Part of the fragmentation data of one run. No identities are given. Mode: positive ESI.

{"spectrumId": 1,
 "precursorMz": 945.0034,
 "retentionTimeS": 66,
 "mz_array": [107.960, 568.071, 747.803, 755.814, 807.581, 822.997, 825.969, 834.047, 842.627, 872.041, 945.004],
 "intensity_array": [29, 30, 18, 14, 31, 18, 13, 17, 21, 26, 100]}

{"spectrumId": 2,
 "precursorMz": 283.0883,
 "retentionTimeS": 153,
 "mz_array": [101.948, 119.032, 123.116, 135.825, 136.061, 137.067, 143.954, 149.980, 165.004, 182.071, 184.042, 185.131, 193.978, 205.192, 209.151, 213.930, 216.930, 219.166, 223.093, 226.914, 234.931, 243.919, 244.921, 248.168, 252.943, 254.913, 264.987, 280.936],
 "intensity_array": [6, 13, 8, 8, 100, 19, 4, 8, 7, 8, 5, 7, 8, 7, 6, 6, 8, 6, 5, 7, 6, 7, 8, 8, 7, 6, 5, 5]}

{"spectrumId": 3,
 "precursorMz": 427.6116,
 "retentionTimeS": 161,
 "mz_array": [112.051, 125.042, 129.103, 130.050, 136.062, 137.063, 143.115, 149.039, 155.006, 161.063, 183.050, 192.084, 201.128, 202.059, 216.087, 246.925, 248.956, 255.098, 276.157, 281.200, 289.229, 307.927, 313.117, 320.937, 330.925, 332.073, 332.869, 333.077, 346.854, 351.129, 352.940, 370.693, 372.165, 384.861, 400.891, 406.894],
 "intensity_array": [49, 12, 10, 10, 100, 10, 15, 10, 8, 11, 10, 11, 10, 10, 21, 9, 9, 11, 10, 11, 10, 16, 15, 10, 9, 19, 11, 10, 8, 13, 8, 10, 12, 9, 9, 11]}

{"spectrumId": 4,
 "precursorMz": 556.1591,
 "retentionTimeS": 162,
 "mz_array": [58.990, 119.032, 127.047, 136.062, 137.067, 138.122, 158.131, 169.058, 181.095, 184.075, 187.069, 207.079, 217.091, 224.099, 225.084, 226.149, 284.154, 288.881, 323.073, 334.152, 334.181, 338.158, 375.941, 388.171, 407.890, 410.971, 412.873, 413.011, 433.510, 440.858, 456.267, 505.590, 522.274, 536.343, 539.149, 547.210],
 "intensity_array": [11, 7, 8, 100, 26, 7, 11, 6, 10, 10, 11, 6, 9, 10, 9, 10, 7, 8, 8, 7, 11, 7, 8, 5, 6, 7, 8, 8, 8, 6, 6, 9, 6, 7, 8, 8]}

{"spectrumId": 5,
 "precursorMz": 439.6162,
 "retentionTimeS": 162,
 "mz_array": [127.048, 129.100, 136.062, 137.064, 140.070, 152.055, 161.055, 171.111, 178.007, 184.145, 196.074, 204.063, 207.116, 213.125, 214.067, 216.088, 227.103, 242.027, 251.099, 257.998, 261.900, 277.100, 284.191, 299.875, 304.917, 309.220, 314.072, 332.073, 336.225, 338.045, 353.224, 358.386, 366.059, 381.103, 396.710, 412.101],
 "intensity_array": [21, 19, 100, 38, 17, 32, 19, 20, 19, 18, 16, 14, 17, 19, 14, 69, 16, 18, 19, 20, 18, 26, 16, 20, 19, 14, 14, 26, 15, 14, 22, 18, 16, 15, 20, 22]}

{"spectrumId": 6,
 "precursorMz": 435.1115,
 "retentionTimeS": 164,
 "mz_array": [127.048, 129.100, 130.045, 133.060, 135.936, 136.062, 137.062, 142.934, 158.036, 161.091, 184.072, 188.109, 188.920, 197.132, 204.987, 216.085, 217.088, 281.283, 300.951, 312.916, 314.905, 317.889, 322.040, 332.075, 337.881, 340.104, 342.972, 346.057, 358.732, 362.314, 363.953, 373.429, 381.720, 381.915, 385.089, 432.201],
 "intensity_array": [16, 11, 8, 10, 7, 100, 9, 8, 9, 8, 7, 9, 7, 8, 7, 17, 7, 8, 8, 7, 8, 8, 7, 7, 9, 7, 9, 7, 7, 7, 8, 11, 7, 9, 9, 8]}

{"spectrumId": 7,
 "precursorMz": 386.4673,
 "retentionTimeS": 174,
 "mz_array": [99.962, 111.044, 116.074, 120.079, 129.105, 138.065, 161.128, 197.946, 202.063, 225.164, 234.035, 238.029, 242.111, 250.003, 251.859, 255.113, 266.110, 267.108, 271.107, 285.078, 286.134, 301.898, 302.185, 311.092, 313.096, 315.184, 317.957, 319.869, 322.154, 326.063, 328.919, 341.162, 341.239, 343.120, 343.190, 357.174],
 "intensity_array": [53, 48, 58, 73, 61, 54, 85, 51, 100, 52, 48, 75, 49, 67, 58, 59, 67, 76, 66, 59, 62, 64, 61, 58, 52, 79, 60, 60, 74, 53, 68, 66, 51, 49, 55, 49]}

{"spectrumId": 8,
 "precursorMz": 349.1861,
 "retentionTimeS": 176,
 "mz_array": [116.003, 123.118, 125.040, 129.107, 130.068, 133.097, 143.113, 158.101, 158.998, 159.091, 173.053, 176.074, 176.878, 182.891, 185.129, 196.102, 198.032, 200.065, 204.893, 218.895, 220.870, 221.924, 228.142, 229.144, 238.188, 245.136, 256.893, 257.174, 260.202, 286.224, 293.127, 297.151, 299.069, 300.126, 309.038, 349.183],
 "intensity_array": [10, 9, 7, 7, 10, 9, 8, 10, 9, 10, 7, 11, 9, 8, 7, 7, 8, 13, 6, 9, 11, 6, 8, 7, 9, 8, 5, 7, 8, 11, 6, 5, 6, 7, 11, 100]}

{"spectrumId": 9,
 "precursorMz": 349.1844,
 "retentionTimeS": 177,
 "mz_array": [101.958, 107.997, 108.042, 124.105, 132.989, 134.980, 135.084, 136.078, 152.956, 157.072, 159.084, 171.110, 176.901, 179.081, 183.106, 186.920, 212.103, 213.921, 215.140, 220.125, 223.069, 228.148, 239.067, 253.115, 253.184, 260.093, 267.068, 267.189, 271.844, 277.955, 293.137, 296.891, 302.185, 321.130, 324.405, 349.183],
 "intensity_array": [9, 9, 9, 7, 8, 9, 14, 9, 11, 8, 11, 11, 10, 9, 8, 10, 10, 7, 8, 12, 9, 9, 9, 12, 7, 8, 11, 10, 11, 12, 9, 11, 10, 11, 7, 100]}

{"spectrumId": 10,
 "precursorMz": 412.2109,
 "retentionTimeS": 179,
 "mz_array": [97.033, 110.069, 127.089, 138.131, 149.058, 160.074, 184.072, 184.880, 185.058, 185.096, 186.021, 187.084, 203.875, 217.000, 229.143, 252.150, 258.116, 275.882, 276.173, 281.166, 292.096, 302.119, 310.379, 310.937, 314.975, 315.944, 316.029, 333.409, 351.177, 359.241, 363.099, 363.357, 375.871, 378.875, 397.284, 397.701],
 "intensity_array": [9, 10, 12, 10, 9, 10, 100, 12, 11, 11, 10, 11, 9, 11, 12, 11, 13, 11, 10, 10, 9, 10, 10, 12, 9, 9, 10, 11, 11, 12, 11, 14, 11, 10, 10, 9]}

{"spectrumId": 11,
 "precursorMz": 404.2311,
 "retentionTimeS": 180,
 "mz_array": [97.076, 104.107, 109.062, 110.069, 124.083, 126.055, 128.042, 132.101, 133.118, 144.102, 157.107, 170.057, 178.108, 185.129, 187.067, 187.144, 190.057, 193.084, 195.094, 196.088, 202.060, 214.061, 214.950, 224.114, 255.956, 258.104, 268.867, 273.191, 281.145, 286.137, 287.060, 300.340, 312.198, 314.224, 343.149, 404.229],
 "intensity_array": [17, 100, 17, 19, 17, 21, 17, 42, 17, 17, 24, 17, 19, 17, 20, 21, 17, 17, 17, 17, 17, 17, 17, 17, 18, 17, 17, 19, 17, 18, 18, 22, 20, 20, 18, 24]}

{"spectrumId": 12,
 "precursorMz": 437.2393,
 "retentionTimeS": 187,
 "mz_array": [104.105, 120.081, 127.085, 134.026, 137.057, 161.128, 166.988, 167.091, 169.135, 181.100, 183.149, 199.109, 203.117, 207.093, 250.991, 252.877, 255.116, 257.180, 258.036, 265.112, 274.186, 287.893, 291.178, 296.174, 331.204, 332.124, 334.271, 340.904, 348.672, 357.237, 371.018, 393.229, 396.963, 430.093, 435.260, 437.234],
 "intensity_array": [6, 8, 8, 7, 8, 6, 7, 6, 8, 10, 7, 9, 7, 9, 8, 9, 7, 7, 7, 9, 6, 8, 7, 7, 7, 6, 8, 10, 8, 7, 9, 7, 8, 7, 7, 100]}

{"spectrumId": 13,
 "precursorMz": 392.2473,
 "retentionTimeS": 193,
 "mz_array": [110.069, 115.083, 136.073, 149.024, 150.027, 153.097, 160.077, 215.140, 218.054, 229.108, 231.022, 245.938, 254.164, 254.764, 257.934, 263.141, 270.949, 293.148, 294.195, 298.694, 303.078, 303.171, 304.007, 306.702, 320.716, 322.726, 326.699, 332.937, 334.719, 340.155, 343.717, 343.899, 358.186, 375.196, 377.246, 392.251],
 "intensity_array": [15, 21, 28, 13, 15, 22, 16, 15, 16, 13, 17, 20, 15, 14, 14, 15, 13, 13, 18, 17, 18, 17, 19, 21, 17, 15, 18, 18, 17, 17, 29, 19, 18, 13, 17, 100]}

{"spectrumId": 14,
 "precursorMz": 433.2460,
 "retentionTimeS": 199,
 "mz_array": [99.061, 120.081, 129.098, 143.119, 144.069, 169.133, 170.094, 185.091, 187.110, 195.139, 197.128, 210.012, 213.851, 215.142, 217.134, 219.184, 245.128, 249.967, 267.075, 271.989, 277.106, 282.048, 286.176, 289.122, 290.920, 312.909, 314.951, 321.379, 332.785, 353.411, 358.864, 366.908, 367.152, 368.148, 384.665, 411.128],
 "intensity_array": [20, 100, 30, 20, 27, 93, 19, 19, 31, 20, 49, 25, 20, 23, 55, 20, 50, 20, 20, 20, 21, 22, 44, 22, 19, 21, 24, 23, 22, 20, 21, 19, 22, 20, 22, 20]}

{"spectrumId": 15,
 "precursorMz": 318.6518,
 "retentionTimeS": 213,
 "mz_array": [95.086, 103.053, 110.071, 120.079, 120.100, 121.086, 122.100, 134.943, 135.999, 144.078, 149.136, 156.076, 159.091, 163.062, 166.084, 170.057, 170.097, 175.016, 175.087, 176.088, 177.097, 187.083, 197.973, 199.073, 202.890, 208.927, 218.919, 226.989, 227.082, 236.906, 239.061, 239.126, 252.953, 264.858, 266.126, 285.087],
 "intensity_array": [10, 22, 20, 100, 16, 17, 12, 10, 13, 11, 10, 48, 19, 11, 15, 23, 10, 10, 29, 14, 10, 12, 12, 13, 10, 10, 11, 12, 11, 15, 12, 10, 14, 11, 10, 12]}

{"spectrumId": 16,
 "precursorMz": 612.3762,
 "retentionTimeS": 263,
 "mz_array": [104.106, 105.110, 107.964, 110.096, 120.085, 129.105, 130.065, 132.103, 133.102, 136.073, 203.151, 209.073, 298.133, 300.129, 313.162, 322.179, 356.868, 378.979, 381.195, 395.921, 416.203, 441.978, 473.892, 480.238, 482.028, 502.430, 544.605, 550.071, 550.314, 553.208, 554.158, 579.328, 596.380, 610.297, 610.349, 612.371],
 "intensity_array": [21, 16, 11, 10, 10, 12, 10, 15, 12, 10, 9, 14, 12, 10, 10, 10, 11, 11, 11, 12, 9, 9, 12, 9, 10, 12, 17, 11, 13, 12, 10, 11, 12, 10, 12, 100]}

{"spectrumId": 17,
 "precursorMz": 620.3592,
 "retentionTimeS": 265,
 "mz_array": [104.106, 182.090, 183.777, 184.071, 185.078, 186.083, 193.089, 196.068, 197.078, 197.165, 203.148, 216.089, 265.091, 292.092, 295.117, 356.151, 385.129, 401.029, 422.191, 424.223, 427.213, 436.173, 443.808, 454.330, 459.153, 470.873, 492.943, 506.332, 520.150, 530.257, 570.263, 583.306, 591.346, 594.826, 601.340, 602.255],
 "intensity_array": [14, 10, 8, 100, 9, 12, 12, 11, 12, 11, 10, 13, 13, 9, 10, 11, 11, 13, 8, 9, 10, 16, 10, 10, 11, 11, 13, 14, 10, 10, 8, 9, 12, 9, 12, 10]}

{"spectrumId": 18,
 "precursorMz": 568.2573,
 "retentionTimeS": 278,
 "mz_array": [101.097, 104.105, 109.069, 119.084, 137.058, 138.066, 139.068, 140.956, 177.084, 184.069, 189.131, 194.122, 198.049, 207.061, 242.089, 250.191, 259.176, 260.163, 277.179, 278.182, 285.000, 291.132, 351.217, 353.224, 377.192, 382.101, 383.240, 405.823, 407.211, 414.836, 429.833, 438.851, 442.460, 446.853, 465.435, 540.383],
 "intensity_array": [9, 12, 10, 11, 11, 15, 9, 8, 8, 9, 11, 9, 10, 9, 9, 9, 9, 9, 100, 22, 11, 9, 51, 13, 11, 10, 15, 10, 10, 15, 9, 10, 10, 11, 9, 9]}

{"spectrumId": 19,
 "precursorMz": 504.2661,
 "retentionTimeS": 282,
 "mz_array": [85.913, 144.014, 145.067, 158.074, 162.019, 163.024, 165.127, 173.128, 178.023, 179.044, 182.189, 202.080, 217.091, 242.170, 249.138, 275.132, 289.144, 295.148, 307.051, 341.190, 347.191, 386.209, 387.058, 399.461, 405.438, 423.208, 442.273, 451.743, 461.284, 463.865, 486.250, 488.297, 489.257, 489.305, 496.289, 504.263],
 "intensity_array": [5, 6, 5, 5, 10, 5, 5, 5, 5, 6, 7, 6, 5, 5, 5, 5, 5, 5, 5, 7, 5, 5, 5, 6, 7, 5, 6, 6, 5, 6, 9, 5, 5, 5, 6, 100]}

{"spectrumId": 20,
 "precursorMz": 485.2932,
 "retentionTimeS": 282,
 "mz_array": [107.966, 137.057, 139.040, 143.065, 198.113, 206.929, 213.162, 215.201, 216.075, 223.168, 225.056, 254.113, 295.952, 302.181, 319.241, 322.097, 328.165, 337.255, 355.153, 370.133, 376.226, 412.286, 412.376, 413.286, 421.074, 423.310, 430.297, 431.290, 444.173, 448.311, 458.778, 460.229, 466.306, 470.296, 471.297, 474.265],
 "intensity_array": [15, 17, 15, 16, 16, 14, 15, 16, 16, 19, 16, 19, 16, 18, 29, 15, 15, 47, 17, 22, 16, 100, 22, 48, 20, 16, 22, 40, 14, 15, 23, 19, 14, 21, 17, 17]}

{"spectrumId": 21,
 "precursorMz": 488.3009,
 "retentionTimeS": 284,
 "mz_array": [149.094, 178.961, 179.913, 184.074, 189.131, 197.137, 224.096, 235.068, 261.137, 285.154, 286.989, 294.099, 296.907, 297.968, 317.179, 326.893, 329.323, 339.153, 348.957, 354.875, 355.385, 358.867, 360.241, 367.148, 372.161, 381.980, 402.182, 403.185, 411.196, 413.263, 431.245, 469.367, 470.281, 471.253, 471.284, 488.297],
 "intensity_array": [7, 6, 9, 7, 9, 8, 8, 9, 7, 7, 9, 7, 6, 7, 7, 7, 11, 6, 6, 7, 9, 7, 8, 6, 9, 6, 6, 6, 6, 17, 7, 9, 13, 9, 7, 100]}

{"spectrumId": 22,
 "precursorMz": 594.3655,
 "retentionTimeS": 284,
 "mz_array": [104.107, 105.108, 132.052, 132.100, 135.044, 146.082, 190.007, 234.135, 235.126, 239.098, 338.249, 379.146, 380.139, 380.818, 389.414, 395.679, 412.933, 413.160, 442.982, 462.169, 467.683, 477.786, 479.044, 500.078, 504.262, 509.323, 551.122, 558.344, 559.336, 559.380, 575.961, 576.351, 577.348, 578.359, 586.299, 594.359],
 "intensity_array": [26, 10, 11, 27, 10, 12, 10, 18, 13, 10, 10, 11, 10, 11, 10, 11, 12, 10, 10, 10, 10, 14, 10, 12, 17, 11, 12, 36, 13, 11, 10, 57, 32, 15, 11, 100]}

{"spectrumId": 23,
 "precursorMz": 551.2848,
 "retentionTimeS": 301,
 "mz_array": [107.080, 159.114, 181.087, 250.046, 256.915, 262.918, 274.044, 277.133, 279.025, 293.056, 293.154, 299.000, 303.081, 308.891, 319.082, 329.861, 337.170, 338.121, 345.861, 355.914, 355.959, 359.139, 373.152, 389.222, 392.704, 394.141, 398.324, 435.525, 443.180, 466.445, 476.830, 490.842, 493.195, 549.265, 549.349, 551.281],
 "intensity_array": [12, 14, 16, 13, 15, 15, 12, 11, 13, 11, 14, 12, 14, 14, 15, 17, 14, 17, 12, 23, 11, 12, 13, 12, 11, 20, 17, 17, 12, 13, 14, 12, 15, 93, 13, 100]}

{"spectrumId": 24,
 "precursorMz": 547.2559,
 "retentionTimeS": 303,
 "mz_array": [123.074, 133.100, 151.072, 157.042, 179.071, 183.104, 184.077, 221.109, 223.914, 250.175, 259.083, 292.964, 294.246, 307.850, 308.052, 310.138, 317.166, 318.098, 327.138, 339.110, 348.259, 353.089, 383.172, 389.041, 389.155, 397.106, 398.476, 399.000, 411.136, 438.975, 441.192, 455.914, 465.319, 477.082, 527.242, 547.257],
 "intensity_array": [77, 81, 74, 100, 58, 69, 59, 54, 64, 78, 88, 49, 58, 54, 65, 51, 51, 53, 64, 62, 63, 100, 82, 76, 54, 64, 62, 67, 72, 81, 74, 79, 50, 58, 50, 88]}

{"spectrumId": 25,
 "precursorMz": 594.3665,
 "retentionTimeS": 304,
 "mz_array": [102.066, 104.106, 105.111, 132.102, 135.118, 138.061, 175.072, 178.107, 190.052, 194.087, 231.140, 237.108, 243.075, 250.128, 251.111, 275.070, 297.131, 307.955, 323.155, 330.133, 371.106, 380.221, 394.236, 415.887, 416.240, 423.219, 425.360, 439.430, 483.161, 501.455, 544.267, 562.322, 576.334, 576.367, 592.343, 594.360],
 "intensity_array": [10, 69, 9, 33, 8, 9, 9, 11, 11, 8, 7, 7, 7, 7, 7, 7, 9, 7, 7, 8, 8, 8, 7, 7, 8, 8, 8, 8, 8, 8, 9, 11, 8, 10, 10, 100]}

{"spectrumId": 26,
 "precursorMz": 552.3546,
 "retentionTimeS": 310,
 "mz_array": [104.104, 105.104, 123.041, 132.100, 133.109, 153.089, 154.160, 171.105, 178.110, 184.069, 185.083, 209.114, 236.104, 236.155, 288.927, 300.916, 307.145, 328.154, 340.911, 345.953, 361.205, 376.242, 381.148, 383.175, 387.296, 399.167, 419.180, 430.221, 439.229, 480.993, 483.204, 534.340, 535.323, 535.358, 536.351, 552.361],
 "intensity_array": [57, 25, 15, 36, 20, 18, 19, 17, 21, 38, 20, 26, 25, 17, 19, 24, 18, 16, 20, 19, 19, 19, 22, 17, 21, 25, 17, 20, 20, 19, 18, 40, 19, 32, 18, 100]}

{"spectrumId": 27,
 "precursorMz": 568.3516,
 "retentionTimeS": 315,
 "mz_array": [104.108, 105.109, 132.098, 157.097, 163.153, 184.080, 201.040, 227.959, 241.109, 243.053, 244.066, 253.137, 280.193, 298.976, 305.136, 311.092, 335.171, 338.985, 344.190, 354.890, 365.115, 399.310, 403.849, 414.233, 414.298, 440.002, 442.241, 443.247, 444.247, 459.111, 471.271, 477.304, 497.203, 499.100, 503.256, 521.259],
 "intensity_array": [22, 9, 44, 9, 9, 6, 9, 7, 12, 7, 12, 7, 8, 7, 6, 8, 7, 7, 10, 7, 7, 8, 7, 9, 11, 7, 100, 19, 21, 7, 7, 6, 9, 8, 7, 7]}

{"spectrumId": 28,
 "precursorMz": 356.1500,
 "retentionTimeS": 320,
 "mz_array": [95.085, 97.026, 131.003, 147.030, 149.010, 156.036, 157.097, 158.996, 164.986, 170.999, 173.029, 177.005, 182.033, 185.017, 191.021, 191.041, 194.097, 201.007, 203.098, 210.043, 217.038, 219.053, 227.018, 228.057, 237.062, 275.043, 275.121, 276.124, 277.122, 293.055, 304.122, 311.062, 313.151, 314.152, 331.159, 356.147],
 "intensity_array": [16, 13, 11, 23, 10, 67, 15, 40, 11, 16, 16, 23, 15, 13, 27, 19, 16, 17, 18, 9, 19, 22, 11, 24, 40, 16, 100, 13, 9, 35, 10, 29, 24, 20, 14, 30]}

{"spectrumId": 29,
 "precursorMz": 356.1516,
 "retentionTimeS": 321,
 "mz_array": [105.069, 119.084, 131.002, 132.020, 136.027, 146.022, 146.109, 147.027, 156.035, 158.997, 170.992, 182.036, 183.035, 185.008, 191.038, 194.090, 199.027, 200.049, 201.007, 203.025, 228.059, 231.018, 237.063, 261.027, 275.037, 275.122, 276.123, 293.052, 297.048, 304.903, 311.067, 313.149, 314.153, 321.051, 331.157, 356.151],
 "intensity_array": [14, 12, 28, 11, 9, 14, 10, 17, 54, 18, 13, 16, 14, 11, 25, 16, 12, 12, 14, 12, 56, 10, 16, 21, 13, 100, 35, 43, 11, 11, 14, 17, 15, 16, 16, 48]}

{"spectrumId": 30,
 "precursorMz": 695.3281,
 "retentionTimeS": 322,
 "mz_array": [112.988, 147.118, 181.081, 191.109, 195.133, 223.132, 231.103, 248.149, 267.208, 276.891, 292.150, 316.043, 317.062, 323.026, 387.171, 387.813, 398.062, 405.309, 419.861, 425.048, 480.731, 497.837, 511.806, 528.659, 533.254, 534.776, 540.244, 542.818, 549.884, 554.238, 555.846, 583.301, 607.493, 608.307, 675.325, 695.320],
 "intensity_array": [10, 9, 9, 8, 9, 11, 10, 12, 9, 10, 7, 8, 8, 13, 13, 7, 13, 10, 8, 10, 11, 7, 8, 17, 8, 9, 8, 9, 10, 9, 9, 8, 12, 9, 11, 100]}

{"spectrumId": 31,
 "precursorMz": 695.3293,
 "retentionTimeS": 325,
 "mz_array": [100.937, 129.017, 194.092, 214.084, 245.146, 254.059, 263.173, 293.178, 306.047, 321.147, 375.220, 380.120, 382.125, 449.250, 474.252, 482.907, 494.181, 512.288, 518.296, 533.279, 534.275, 535.281, 538.239, 549.260, 570.197, 575.293, 590.805, 599.237, 603.996, 607.336, 612.310, 612.802, 613.310, 678.147, 693.228, 695.323],
 "intensity_array": [8, 11, 5, 8, 9, 8, 8, 11, 11, 8, 11, 8, 7, 9, 10, 8, 7, 8, 12, 8, 8, 7, 12, 6, 10, 8, 11, 8, 4, 6, 9, 9, 9, 9, 8, 100]}

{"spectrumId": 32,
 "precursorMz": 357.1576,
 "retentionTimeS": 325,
 "mz_array": [105.069, 107.085, 109.099, 121.102, 127.039, 128.042, 131.001, 133.104, 138.021, 147.030, 149.014, 156.036, 158.996, 177.008, 182.033, 189.010, 191.023, 194.096, 195.100, 200.040, 201.009, 219.013, 219.051, 228.057, 237.063, 261.033, 275.123, 276.127, 277.131, 291.036, 293.053, 311.066, 313.148, 315.161, 321.055, 357.157],
 "intensity_array": [10, 14, 12, 12, 15, 10, 32, 12, 15, 49, 10, 100, 24, 18, 24, 11, 19, 29, 28, 16, 17, 14, 22, 55, 36, 12, 30, 70, 13, 12, 34, 26, 21, 18, 21, 36]}

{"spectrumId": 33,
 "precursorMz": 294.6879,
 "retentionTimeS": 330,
 "mz_array": [97.994, 99.082, 104.111, 105.068, 109.064, 109.105, 118.001, 121.097, 123.080, 124.999, 134.959, 135.079, 142.121, 142.939, 149.095, 167.137, 177.018, 177.129, 179.142, 181.089, 184.072, 185.075, 187.089, 194.164, 209.929, 212.161, 235.086, 235.129, 235.939, 243.109, 247.119, 249.188, 250.944, 254.109, 261.233, 277.209],
 "intensity_array": [13, 13, 15, 13, 26, 15, 13, 14, 46, 20, 14, 14, 17, 18, 15, 14, 15, 26, 36, 17, 100, 41, 15, 14, 16, 14, 14, 13, 15, 14, 14, 16, 13, 14, 16, 23]}

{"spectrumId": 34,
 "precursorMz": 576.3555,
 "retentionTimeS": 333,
 "mz_array": [104.107, 105.072, 105.113, 112.082, 132.099, 162.133, 178.118, 184.066, 189.134, 210.117, 234.145, 252.137, 259.166, 260.038, 265.101, 271.107, 276.196, 309.215, 313.040, 315.255, 321.237, 333.149, 345.125, 363.061, 373.910, 388.289, 404.801, 407.163, 410.898, 410.991, 414.184, 422.852, 509.254, 551.786, 560.355, 576.351],
 "intensity_array": [27, 11, 13, 9, 24, 11, 9, 11, 8, 8, 11, 9, 10, 10, 9, 15, 11, 8, 9, 9, 9, 13, 8, 11, 11, 8, 9, 10, 8, 13, 12, 9, 9, 8, 17, 100]}

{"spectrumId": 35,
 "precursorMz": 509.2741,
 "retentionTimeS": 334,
 "mz_array": [107.964, 140.143, 141.096, 155.098, 157.097, 164.994, 184.067, 190.068, 203.057, 225.101, 241.078, 255.094, 260.093, 263.122, 266.146, 277.183, 283.088, 290.890, 301.147, 309.255, 321.918, 347.224, 359.075, 375.818, 381.095, 387.195, 391.239, 398.130, 398.412, 404.297, 404.985, 411.197, 421.058, 485.149, 498.784, 509.269],
 "intensity_array": [5, 6, 5, 4, 4, 5, 6, 4, 6, 5, 5, 6, 6, 5, 4, 5, 5, 5, 4, 6, 6, 4, 4, 4, 5, 4, 5, 6, 6, 5, 5, 5, 4, 5, 5, 100]}

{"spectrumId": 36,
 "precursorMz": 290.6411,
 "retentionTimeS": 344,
 "mz_array": [91.055, 98.988, 104.105, 111.983, 112.990, 116.991, 117.068, 118.918, 119.086, 124.998, 128.067, 133.104, 162.948, 164.948, 166.063, 168.042, 169.982, 180.955, 181.025, 184.075, 185.077, 192.960, 197.062, 199.040, 202.066, 210.965, 217.969, 223.066, 240.026, 240.099, 241.103, 254.094, 259.048, 273.107, 284.943, 289.131],
 "intensity_array": [21, 14, 17, 17, 37, 13, 18, 17, 12, 63, 14, 13, 29, 18, 28, 13, 13, 15, 29, 100, 14, 19, 12, 13, 12, 21, 14, 12, 17, 66, 25, 14, 12, 12, 12, 14]}

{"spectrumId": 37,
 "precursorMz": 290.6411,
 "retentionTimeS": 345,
 "mz_array": [98.988, 104.107, 111.977, 112.990, 117.067, 124.999, 130.027, 138.182, 149.046, 149.095, 154.937, 158.039, 162.947, 169.032, 170.032, 173.070, 180.954, 181.027, 184.072, 185.076, 187.050, 198.966, 203.100, 205.054, 208.919, 210.087, 210.969, 211.066, 224.105, 240.037, 240.098, 244.022, 244.128, 250.085, 252.097, 265.124],
 "intensity_array": [13, 28, 15, 24, 14, 62, 12, 11, 14, 11, 10, 12, 52, 11, 12, 10, 20, 21, 100, 14, 10, 16, 13, 15, 11, 12, 27, 20, 11, 15, 73, 16, 16, 15, 14, 12]}

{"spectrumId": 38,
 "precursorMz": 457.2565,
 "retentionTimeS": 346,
 "mz_array": [104.107, 137.055, 179.100, 184.070, 185.013, 185.083, 197.076, 199.031, 213.042, 219.025, 221.142, 275.116, 276.134, 279.130, 281.149, 304.883, 324.208, 335.182, 356.159, 357.848, 358.164, 367.104, 373.162, 373.242, 375.159, 387.098, 389.160, 390.154, 394.253, 406.754, 407.188, 425.185, 428.276, 443.273, 455.242, 457.257],
 "intensity_array": [10, 8, 8, 11, 8, 8, 8, 9, 9, 8, 10, 20, 8, 17, 12, 12, 8, 8, 11, 9, 11, 8, 16, 10, 8, 10, 10, 8, 8, 10, 9, 9, 9, 8, 10, 100]}

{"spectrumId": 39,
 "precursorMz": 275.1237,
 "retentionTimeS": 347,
 "mz_array": [97.027, 98.974, 103.014, 105.069, 106.984, 107.087, 110.013, 112.026, 112.989, 118.029, 119.085, 123.020, 124.059, 124.995, 131.002, 131.084, 133.055, 133.103, 138.022, 140.983, 141.033, 143.005, 147.030, 149.012, 153.023, 156.036, 157.038, 158.995, 161.073, 167.092, 177.010, 191.018, 193.056, 195.061, 203.023, 227.022],
 "intensity_array": [13, 11, 9, 11, 8, 13, 12, 8, 16, 8, 28, 8, 8, 13, 96, 10, 11, 12, 8, 12, 8, 8, 38, 28, 8, 100, 9, 23, 8, 8, 12, 24, 10, 9, 14, 10]}

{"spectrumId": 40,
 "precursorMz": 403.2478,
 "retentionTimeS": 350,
 "mz_array": [119.093, 121.023, 121.095, 123.081, 133.065, 134.105, 139.077, 149.017, 161.123, 167.071, 175.169, 177.057, 181.108, 184.072, 188.923, 191.002, 205.053, 223.896, 231.134, 240.886, 252.969, 256.096, 258.955, 263.118, 263.154, 288.123, 297.021, 300.996, 310.902, 318.205, 327.066, 343.179, 352.910, 374.233, 381.199, 403.246],
 "intensity_array": [23, 18, 20, 15, 13, 15, 12, 14, 14, 17, 14, 15, 13, 16, 21, 16, 18, 19, 18, 24, 14, 16, 19, 12, 19, 13, 20, 16, 15, 14, 19, 21, 14, 13, 12, 100]}

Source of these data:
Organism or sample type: Acropora yongei
Acquired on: maXis
Study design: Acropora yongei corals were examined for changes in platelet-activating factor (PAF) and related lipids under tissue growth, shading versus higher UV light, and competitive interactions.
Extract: 70% methanol
Material: coral tissue extract
Method: C18 UPLC, positive ESI, maXis Q-TOF
Project: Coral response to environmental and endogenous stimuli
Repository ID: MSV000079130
